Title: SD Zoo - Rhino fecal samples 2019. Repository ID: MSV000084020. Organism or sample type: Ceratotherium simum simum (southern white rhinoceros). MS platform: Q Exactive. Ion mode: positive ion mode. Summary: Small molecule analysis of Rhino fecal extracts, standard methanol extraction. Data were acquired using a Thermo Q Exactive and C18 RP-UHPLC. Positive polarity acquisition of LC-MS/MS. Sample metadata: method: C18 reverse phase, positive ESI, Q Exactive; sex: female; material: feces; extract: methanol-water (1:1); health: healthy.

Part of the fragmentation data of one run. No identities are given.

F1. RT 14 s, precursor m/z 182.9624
  162.9940 | 100
  134.9990 | 95
  153.0096 | 47
  172.9783 | 18
  116.9884 | 17
  163.9949 | 12
  144.9833 | 12
  135.9998 | 10
  154.0101 | 5
  98.9778 | 4

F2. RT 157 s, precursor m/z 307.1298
  307.1270 | 100
  265.1190 | 16
  247.1093 | 12
  289.1185 | 10

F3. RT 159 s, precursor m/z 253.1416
  253.1416 | 100
  231.0543 | 17
  213.0435 | 11
  236.0372 | 5
  249.0655 | 5
  195.0330 | 4

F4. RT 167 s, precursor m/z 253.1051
  253.1049 | 100
  194.0270 | 13
  193.0838 | 12
  195.0986 | 9
  195.0624 | 6
  194.7795 | 6
  102.8688 | 6
  56.0432 | 5
  58.9847 | 4

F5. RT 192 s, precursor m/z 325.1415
  325.1383 | 100
  261.0455 | 8
  271.0086 | 6

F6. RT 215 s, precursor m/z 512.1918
  423.1231 | 100
  459.1447 | 44
  441.1340 | 27
  424.1295 | 18
  413.1396 | 14
  460.1462 | 14
  395.1273 | 9
  477.1583 | 7
  387.1034 | 7
  442.1382 | 5
  251.0710 | 4
  171.1865 | 4

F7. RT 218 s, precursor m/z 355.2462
  355.2452 | 100
  74.0604 | 11
  175.9576 | 7
  51.0752 | 5

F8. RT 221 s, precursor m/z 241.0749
  241.0738 | 100
  185.0485 | 27
  203.0589 | 22
  223.0617 | 18
  199.0758 | 17
  213.0913 | 12
  211.0648 | 11
  195.0806 | 10
  147.0440 | 9
  197.0481 | 7
  56.9654 | 7
  119.0495 | 6
  167.0369 | 4
  189.0411 | 3
  93.0899 | 3
  51.8960 | 2

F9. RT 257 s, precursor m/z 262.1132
  262.1134 | 100
  233.1560 | 49
  64.9779 | 16
  259.7399 | 13
  60.0631 | 9

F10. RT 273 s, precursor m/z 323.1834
  323.1826 | 100
  222.1856 | 48
  223.1878 | 11
  81.0701 | 7
  65.9591 | 7
  259.7289 | 6

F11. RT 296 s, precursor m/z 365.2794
  126.0527 | 100
  307.2722 | 87
  262.2147 | 75
  240.2321 | 64
  223.8592 | 13
  234.7778 | 13
  221.8009 | 12

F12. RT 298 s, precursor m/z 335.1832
  335.1836 | 100
  231.1552 | 4
  317.2502 | 4
  218.0766 | 3
  120.0270 | 3

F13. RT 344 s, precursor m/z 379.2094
  379.2101 | 100
  199.7595 | 7
  92.2486 | 6
  74.1162 | 5
  63.7777 | 5
  58.1341 | 5

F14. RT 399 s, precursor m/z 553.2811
  553.2816 | 100
  523.2706 | 17
  423.2560 | 4
  495.2722 | 4
  453.2662 | 3
  449.2360 | 3
  465.2349 | 3
  535.2755 | 2
  362.0724 | 2
  238.3013 | 2
  149.8872 | 2
  259.1930 | 2

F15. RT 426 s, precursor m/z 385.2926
  385.2931 | 100
  123.0416 | 16
  95.0856 | 14
  121.1016 | 13
  109.1012 | 11
  137.0573 | 10
  237.1104 | 9
  81.0700 | 9
  135.1165 | 8
  105.0697 | 8
  146.9839 | 7
